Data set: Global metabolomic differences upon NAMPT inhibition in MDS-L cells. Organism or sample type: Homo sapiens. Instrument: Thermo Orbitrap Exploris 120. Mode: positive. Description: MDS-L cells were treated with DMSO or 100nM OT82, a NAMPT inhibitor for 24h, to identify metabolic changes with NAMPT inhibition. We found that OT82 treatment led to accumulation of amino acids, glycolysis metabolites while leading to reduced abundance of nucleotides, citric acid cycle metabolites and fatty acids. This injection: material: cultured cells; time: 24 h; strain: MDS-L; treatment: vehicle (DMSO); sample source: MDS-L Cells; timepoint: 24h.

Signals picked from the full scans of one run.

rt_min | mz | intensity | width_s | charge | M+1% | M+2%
1.89 | 133.975 | 1.6e5 | 8 | - | - | -
1.89 | 285.131 | 1.1e5 | 2 | - | - | -
1.89 | 225.112 | 7.1e4 | 4 | - | - | -
1.89 | 344.215 | 6.9e4 | 11 | - | - | -
1.89 | 243.123 | 6.5e4 | 1 | - | - | -
1.89 | 128.071 | 6.2e4 | 8 | - | - | -
1.89 | 117.960 | 3.3e5 | 10 | - | - | -
1.89 | 126.972 | 1.8e5 | 10 | - | - | -
1.89 | 284.058 | 1.2e5 | 1 | - | - | -
1.89 | 325.162 | 1.0e5 | 9 | - | - | -
1.89 | 109.515 | 8.2e4 | 5 | - | - | -
1.89 | 271.152 | 6.8e4 | 3 | - | - | -
1.89 | 119.957 | 6.3e4 | 6 | - | - | -
1.89 | 496.340 | 1.4e5 | 5 | - | - | -
1.89 | 105.520 | 9.5e4 | 4 | - | - | -
1.89 | 113.060 | 7.1e4 | 4 | - | - | -
1.89 | 259.154 | 7.1e4 | 8 | - | - | -
1.90 | 90.008 | 3.1e5 | 2 | - | - | -
1.90 | 253.177 | 1.7e5 | 1 | - | - | -
1.90 | 113.528 | 6.9e4 | 7 | - | - | -
1.90 | 281.136 | 6.8e4 | 4 | - | - | -
1.90 | 194.118 | 5.7e4 | 7 | - | - | -
1.90 | 131.974 | 4.6e5 | 11 | - | - | -
1.90 | 262.238 | 3.4e5 | 1 | - | - | -
1.90 | 198.149 | 2.4e5 | 2 | - | - | -
1.90 | 360.751 | 2.3e5 | 2 | 2 | 42 | -
1.90 | 97.065 | 1.9e5 | 3 | - | - | -
1.90 | 299.149 | 1.6e5 | 3 | - | - | -
1.90 | 178.991 | 1.2e5 | 8 | - | - | -
1.90 | 311.146 | 1.2e5 | 4 | - | - | -
1.90 | 238.141 | 1.2e5 | 2 | - | - | -
1.90 | 277.105 | 1.0e5 | 3 | - | - | -
1.90 | 187.096 | 9.4e4 | 3 | - | - | -
1.90 | 184.485 | 9.3e4 | 9 | - | - | -
1.90 | 357.152 | 9.0e4 | 2 | - | - | -
1.90 | 116.071 | 8.8e4 | 13 | - | - | -
1.90 | 171.101 | 6.3e4 | 4 | - | - | -
1.90 | 130.905 | 5.2e4 | 6 | - | - | -
1.91 | 158.986 | 3.6e5 | 10 | - | - | -
1.91 | 456.126 | 3.2e5 | 2 | 1 | 22 | -
1.91 | 167.999 | 2.3e5 | 11 | - | - | -
1.91 | 334.186 | 2.0e5 | 3 | - | - | -
1.91 | 267.156 | 1.5e5 | 3 | - | - | -
1.91 | 293.136 | 1.3e5 | 6 | - | - | -
1.91 | 362.217 | 1.1e5 | 2 | - | - | -
1.91 | 337.162 | 9.7e4 | 9 | - | - | -
1.91 | 91.009 | 9.3e4 | 8 | - | - | -
1.91 | 153.993 | 8.5e4 | 9 | - | - | -
1.91 | 165.091 | 7.3e4 | 4 | - | - | -
1.91 | 142.991 | 7.2e4 | 9 | - | - | -
1.91 | 181.996 | 6.7e4 | 5 | - | - | -
1.91 | 343.173 | 5.6e4 | 5 | - | - | -
1.91 | 153.055 | 5.3e4 | 3 | - | - | -
1.91 | 128.107 | 5.3e4 | 3 | - | - | -
1.91 | 223.094 | 5.0e4 | 3 | - | - | -
1.91 | 195.102 | 4.8e4 | 2 | - | - | -
1.91 | 123.055 | 4.8e4 | 4 | - | - | -
1.91 | 229.141 | 3.2e5 | 3 | - | - | -
1.91 | 244.227 | 2.9e5 | 1 | - | - | -
1.91 | 174.957 | 1.7e5 | 8 | - | - | -
1.91 | 345.227 | 1.3e5 | 3 | - | - | -
1.91 | 313.162 | 9.0e4 | 4 | - | - | -
1.91 | 161.970 | 8.1e4 | 8 | - | - | -
1.91 | 351.141 | 7.1e4 | 7 | - | - | -
1.91 | 272.149 | 5.7e4 | 2 | - | - | -
1.91 | 139.963 | 5.5e4 | 15 | - | - | -
1.91 | 119.029 | 5.5e4 | 8 | - | - | -
1.92 | 84.081 | 9.9e4 | 6 | - | - | -
1.92 | 199.181 | 8.4e4 | 13 | - | - | -
1.92 | 307.115 | 7.3e4 | 6 | - | - | -
1.92 | 257.138 | 6.9e4 | 3 | - | - | -
1.92 | 199.169 | 6.4e4 | 5 | - | - | -
1.92 | 176.952 | 5.7e4 | 6 | - | - | -
1.92 | 224.992 | 4.7e4 | 5 | - | - | -
1.92 | 208.131 | 4.2e4 | 1 | - | - | -
1.92 | 172.956 | 4.1e5 | 11 | - | - | -
1.92 | 274.165 | 1.4e5 | 2 | - | - | -
1.92 | 875.717 | 1.4e5 | 4 | - | - | -
1.92 | 239.089 | 1.3e5 | 3 | - | - | -
1.92 | 116.524 | 1.2e5 | 10 | - | - | -
1.92 | 876.919 | 7.5e4 | 3 | - | - | -
1.92 | 172.005 | 6.5e4 | 15 | - | - | -
1.93 | 90.009 | 2.9e5 | 8 | - | - | -
1.93 | 279.120 | 2.6e5 | 3 | - | - | -
1.93 | 331.209 | 1.9e5 | 2 | - | - | -
1.93 | 140.996 | 1.6e5 | 10 | - | - | -
1.93 | 184.001 | 1.4e5 | 10 | - | - | -
1.93 | 302.196 | 9.4e4 | 2 | - | - | -
1.93 | 167.986 | 8.2e4 | 9 | - | - | -
1.93 | 454.293 | 6.9e4 | 4 | - | - | -
1.93 | 125.096 | 6.8e4 | 6 | - | - | -
1.93 | 143.981 | 4.7e4 | 9 | - | - | -
1.93 | 102.092 | 4.4e4 | 2 | - | - | -
1.93 | 186.149 | 4.0e4 | 1 | - | - | -
1.93 | 876.318 | 2.8e5 | 5 | - | - | -
1.93 | 119.528 | 2.1e5 | 9 | - | - | -
1.93 | 114.017 | 1.9e5 | 11 | - | - | -
1.93 | 279.156 | 1.8e5 | 5 | - | - | -
1.93 | 251.125 | 1.4e5 | 4 | - | - | -
1.93 | 140.068 | 1.2e5 | 18 | - | - | -
1.93 | 309.227 | 1.0e5 | 2 | - | - | -
1.93 | 107.020 | 7.6e4 | 5 | - | - | -
1.93 | 239.128 | 6.8e4 | 8 | - | - | -
1.93 | 133.033 | 6.8e4 | 8 | - | - | -
1.93 | 149.045 | 6.2e4 | 3 | - | - | -
1.93 | 185.997 | 6.2e4 | 6 | - | - | -
1.93 | 226.012 | 6.1e4 | 9 | - | - | -
1.93 | 441.189 | 5.8e4 | 3 | - | - | -
1.93 | 190.071 | 5.1e4 | 2 | - | - | -
1.93 | 101.096 | 4.4e4 | 3 | - | - | -
1.93 | 159.969 | 2.9e5 | 14 | - | - | -
1.93 | 170.096 | 1.5e5 | 22 | - | - | -
1.93 | 101.012 | 8.2e4 | 6 | - | - | -
1.93 | 149.988 | 7.9e4 | 8 | - | - | -
1.93 | 224.989 | 7.7e4 | 14 | - | - | -
1.93 | 879.317 | 6.7e4 | 4 | - | - | -
1.93 | 145.954 | 4.0e4 | 4 | - | - | -
1.94 | 207.159 | 1.1e5 | 4 | - | - | -
1.94 | 167.107 | 9.8e4 | 7 | - | - | -
1.94 | 199.094 | 9.6e4 | 2 | - | - | -
1.94 | 153.091 | 9.1e4 | 5 | - | - | -
1.94 | 227.128 | 8.2e4 | 7 | - | - | -
1.94 | 291.120 | 7.8e4 | 7 | - | - | -
1.94 | 133.530 | 7.3e4 | 9 | - | - | -
1.94 | 177.127 | 6.2e4 | 1 | - | - | -
1.94 | 209.117 | 6.0e4 | 10 | - | - | -
1.94 | 348.202 | 5.9e4 | 1 | - | - | -
1.94 | 371.241 | 5.4e4 | 2 | - | - | -
1.94 | 290.196 | 5.4e4 | 2 | - | - | -
1.94 | 138.995 | 4.4e4 | 1 | - | - | -
1.94 | 100.039 | 4.2e4 | 2 | - | - | -
1.94 | 91.505 | 4.5e5 | 15 | - | - | -
1.94 | 212.165 | 3.3e5 | 1 | - | - | -
1.94 | 876.118 | 2.6e5 | 6 | - | - | -
1.94 | 875.917 | 2.3e5 | 7 | - | - | -
1.94 | 367.209 | 2.2e5 | 3 | - | - | -
1.94 | 230.175 | 2.1e5 | 2 | - | - | -
1.94 | 544.340 | 1.7e5 | 4 | - | - | -
1.94 | 252.157 | 1.4e5 | 1 | - | - | -
1.94 | 876.719 | 1.4e5 | 4 | - | - | -
1.94 | 309.131 | 1.0e5 | 5 | - | - | -
1.94 | 107.071 | 8.9e4 | 3 | - | - | -
1.94 | 188.979 | 8.4e4 | 6 | - | - | -
1.94 | 237.110 | 6.4e4 | 2 | - | - | -
1.94 | 327.142 | 5.6e4 | 5 | - | - | -
1.94 | 237.148 | 4.9e4 | 2 | - | - | -
1.94 | 243.159 | 4.3e4 | 2 | - | - | -
1.94 | 176.954 | 4.0e4 | 3 | - | - | -
1.94 | 117.028 | 3.8e4 | 2 | - | - | -
1.94 | 236.957 | 3.8e4 | 2 | - | - | -
1.95 | 251.162 | 4.8e5 | 1 | 1 | 14 | -
1.95 | 186.981 | 4.3e5 | 13 | - | - | -
1.95 | 353.157 | 2.2e5 | 3 | 1 | 23 | -
1.95 | 303.120 | 2.2e5 | 2 | - | - | -
1.95 | 211.169 | 1.6e5 | 2 | - | - | -
1.95 | 152.995 | 1.4e5 | 18 | - | - | -
1.95 | 257.135 | 1.1e5 | 2 | - | - | -
1.95 | 269.139 | 9.0e4 | 7 | - | - | -
1.95 | 113.519 | 8.5e4 | 7 | - | - | -
1.95 | 223.132 | 5.9e4 | 7 | - | - | -
1.95 | 225.149 | 4.8e4 | 2 | - | - | -
1.95 | 281.172 | 4.8e4 | 3 | - | - | -
1.95 | 407.168 | 4.6e4 | 5 | - | - | -
1.95 | 393.152 | 3.7e4 | 4 | - | - | -
1.95 | 119.014 | 3.4e5 | 14 | - | - | -
1.95 | 233.078 | 2.8e5 | 2 | - | - | -
1.95 | 876.519 | 2.2e5 | 5 | - | - | -
1.95 | 181.988 | 1.0e5 | 8 | - | - | -
1.95 | 264.157 | 7.3e4 | 1 | - | - | -
1.95 | 150.996 | 5.2e4 | 4 | - | - | -
1.96 | 129.128 | 2.8e5 | 2 | - | - | -
1.96 | 130.522 | 2.7e5 | 15 | - | - | -
1.96 | 165.991 | 1.6e5 | 11 | - | - | -
1.96 | 200.972 | 1.4e5 | 16 | - | - | -
1.96 | 143.959 | 1.1e5 | 9 | - | - | -
1.96 | 698.391 | 7.3e4 | 1 | - | - | -
1.96 | 268.063 | 6.6e4 | 2 | - | - | -
1.96 | 249.110 | 6.1e4 | 6 | - | - | -
1.96 | 153.127 | 5.5e4 | 1 | - | - | -
1.96 | 181.014 | 5.4e4 | 3 | - | - | -
1.96 | 118.050 | 5.1e4 | 2 | - | - | -
1.96 | 311.184 | 4.6e4 | 3 | - | - | -
1.96 | 69.070 | 3.9e4 | 1 | - | - | -
1.96 | 141.983 | 2.8e5 | 11 | - | - | -
1.96 | 426.218 | 2.3e5 | 19 | - | - | -
1.96 | 205.060 | 2.1e5 | 2 | - | - | -
1.96 | 143.107 | 7.5e4 | 8 | - | - | -
1.96 | 466.329 | 7.2e4 | 5 | - | - | -
1.96 | 788.617 | 4.7e4 | 1 | - | - | -
1.96 | 377.157 | 4.4e4 | 5 | - | - | -
1.97 | 522.356 | 2.2e5 | 4 | 1 | 39 | -
1.97 | 155.047 | 1.3e5 | 2 | - | - | -
1.97 | 111.117 | 7.4e4 | 3 | - | - | -
1.97 | 301.285 | 6.5e4 | 1 | - | - | -
1.97 | 285.170 | 5.7e4 | 4 | - | - | -
1.97 | 217.081 | 5.7e4 | 1 | - | - | -
1.97 | 395.168 | 5.3e4 | 5 | - | - | -
1.97 | 270.064 | 5.2e4 | 1 | - | - | -
1.97 | 215.128 | 5.2e4 | 4 | - | - | -
1.97 | 196.994 | 4.8e4 | 2 | - | - | -
